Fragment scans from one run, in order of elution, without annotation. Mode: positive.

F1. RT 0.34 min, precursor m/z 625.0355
other peaks [below 20%]	623.031; 558.017; 540.006; 477.990
main peaks [above 20% of base peak]	622.029

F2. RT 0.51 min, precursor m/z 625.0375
other peaks [below 20%]	623.032; 558.016; 540.007; 477.989; 475.994
main peaks [above 20% of base peak]	622.029

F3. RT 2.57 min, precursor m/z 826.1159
other peaks [below 20%]	623.029; 205.098; 189.074
main peaks [above 20% of base peak]	622.029; 188.072

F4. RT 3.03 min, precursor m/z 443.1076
other peaks [below 20%]	228.121; 181.062; 161.060; 153.061; 153.042; 135.031; 81.034
main peaks [above 20% of base peak]	152.057; 136.062

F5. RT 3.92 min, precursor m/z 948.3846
other peaks [below 20%]	903.355; 896.348; 702.228; 684.216; 618.188; 532.162; 513.147; 403.117; 356.110; 328.113; 274.076; 259.094; 217.083; 158.046
main peaks [above 20% of base peak]	895.346; 894.344; 790.275; 773.267; 772.262; 701.224; 683.215; 600.180; 531.158; 402.116; 374.121; 273.073; 245.078; 102.056

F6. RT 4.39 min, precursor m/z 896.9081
other peaks [below 20%]	883.439; 813.311; 812.309; 785.370; 784.371; 696.281; 672.290; 582.240; 530.218; 511.203; 501.221; 438.184; 388.135; 288.091; 256.166; 250.123; 246.080; 217.082
main peaks [above 20% of base peak]	811.304; 671.287; 601.253; 600.251; 529.214; 417.134; 416.131; 287.089; 245.078; 172.061

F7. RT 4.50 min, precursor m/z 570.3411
other peaks [below 20%]	570.340; 553.328; 552.329; 534.317; 452.241; 412.209; 258.109; 185.078; 129.104; 125.000; 86.098
main peaks [above 20% of base peak]	184.074; 104.107

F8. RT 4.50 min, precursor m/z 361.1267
other peaks [below 20%]	270.062; 240.101; 216.015; 195.093; 184.029; 129.102; 110.072; 84.082
main peaks [above 20% of base peak]	272.080; 239.099; 183.034; 182.027

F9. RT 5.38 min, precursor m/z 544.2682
other peaks [below 20%]	542.247; 184.074
main peaks [above 20% of base peak]	544.267

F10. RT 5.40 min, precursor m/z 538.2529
other peaks [below 20%]	520.239; 519.329; 518.324; 502.229; 258.111; 185.078; 104.108; 86.096
main peaks [above 20% of base peak]	538.253; 184.074

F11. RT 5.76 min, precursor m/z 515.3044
other peaks [below 20%]	418.342; 417.336; 400.331; 399.325; 382.323; 381.318; 233.190; 185.078; 175.152; 147.117; 124.999; 86.098
main peaks [above 20% of base peak]	184.074

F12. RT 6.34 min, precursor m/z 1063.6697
other peaks [below 20%]	1063.669; 1061.652; 545.343; 521.343; 484.253; 184.074
main peaks [above 20% of base peak]	544.338; 543.325; 542.321; 520.340; 483.249; 104.107

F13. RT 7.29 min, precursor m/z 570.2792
other peaks [below 20%]	570.282; 513.298; 485.254; 467.242; 426.330; 368.350; 184.074; 142.948; 124.938
main peaks [above 20% of base peak]	484.249; 483.246; 466.238; 465.236

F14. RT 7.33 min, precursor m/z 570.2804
other peaks [below 20%]	570.281; 513.290; 466.242; 426.330; 184.072; 142.950; 124.938; 104.108
main peaks [above 20% of base peak]	484.251; 483.246; 465.235

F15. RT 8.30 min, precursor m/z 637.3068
other peaks [below 20%]	583.253; 526.186; 469.121; 394.090; 295.113; 184.074; 147.118
main peaks [above 20% of base peak]	637.304; 582.245; 581.242; 525.180; 393.087; 337.025

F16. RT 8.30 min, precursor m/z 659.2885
other peaks [below 20%]	391.162; 184.075
main peaks [above 20% of base peak]	659.288

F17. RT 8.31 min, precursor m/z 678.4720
other peaks [below 20%]	678.466; 637.300; 582.244; 525.181; 393.084; 185.078
main peaks [above 20% of base peak]	581.243; 184.074

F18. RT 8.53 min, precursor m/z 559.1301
other peaks [below 20%]	465.233; 355.064; 285.010; 184.890
main peaks [above 20% of base peak]	559.131

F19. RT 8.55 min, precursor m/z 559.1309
other peaks [below 20%]	486.433; 465.238; 357.075; 123.117; 80.949
main peaks [above 20% of base peak]	559.130

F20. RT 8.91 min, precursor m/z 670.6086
other peaks [below 20%]	184.891; 184.077
main peaks [above 20% of base peak]	670.613

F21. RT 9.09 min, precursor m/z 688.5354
other peaks [below 20%]	685.444; 670.525; 509.479; 508.473; 491.464; 479.466; 478.464; 282.279; 266.281; 253.274; 249.071; 123.117
main peaks [above 20% of base peak]	490.466; 265.272; 264.270; 252.272; 184.073

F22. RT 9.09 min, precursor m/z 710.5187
other peaks [below 20%]	185.078; 184.075
main peaks [above 20% of base peak]	710.518

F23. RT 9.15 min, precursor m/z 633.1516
other peaks [below 20%]	357.068; 355.074; 265.271; 242.849; 184.075
main peaks [above 20% of base peak]	633.150; 264.269

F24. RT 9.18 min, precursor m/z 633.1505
other peaks [below 20%]	357.071; 265.274
main peaks [above 20% of base peak]	633.149; 264.270

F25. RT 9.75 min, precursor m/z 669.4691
other peaks [below 20%]	390.235; 389.232; 359.033; 335.212; 334.208; 285.817; 264.272; 226.953; 221.087; 200.951; 184.891; 138.055
main peaks [above 20% of base peak]	669.469; 333.206

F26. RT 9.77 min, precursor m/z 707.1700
other peaks [below 20%]	216.927; 185.078
main peaks [above 20% of base peak]	707.168; 184.074

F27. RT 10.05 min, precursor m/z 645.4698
other peaks [below 20%]	390.234; 389.228; 313.273; 216.923; 200.955; 184.889; 135.005; 90.976; 82.946
main peaks [above 20% of base peak]	645.473; 333.203; 264.270

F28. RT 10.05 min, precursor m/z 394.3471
other peaks [below 20%]	323.259; 226.950; 184.891; 158.964; 135.003; 134.098; 90.976
main peaks [above 20% of base peak]	394.349

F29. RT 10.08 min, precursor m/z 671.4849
other peaks [below 20%]	669.478; 389.232; 334.212; 284.814; 226.951; 216.925; 184.888; 138.054; 135.003; 90.977; 82.947
main peaks [above 20% of base peak]	671.486; 333.207

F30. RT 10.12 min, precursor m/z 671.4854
other peaks [below 20%]	669.326; 390.235; 389.229; 339.294; 333.203; 226.950; 216.923; 200.952; 184.891; 184.074; 90.976
main peaks [above 20% of base peak]	671.487

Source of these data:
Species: Kyphosus
Mass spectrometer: maXis
Gut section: pyloric caeca
Extract: 50% MeOH/H2O
Material: gut digesta
Method: polar C18, ESI positive, DDA, maXis HD
Title: Fishgut Samples from Kona June 2019
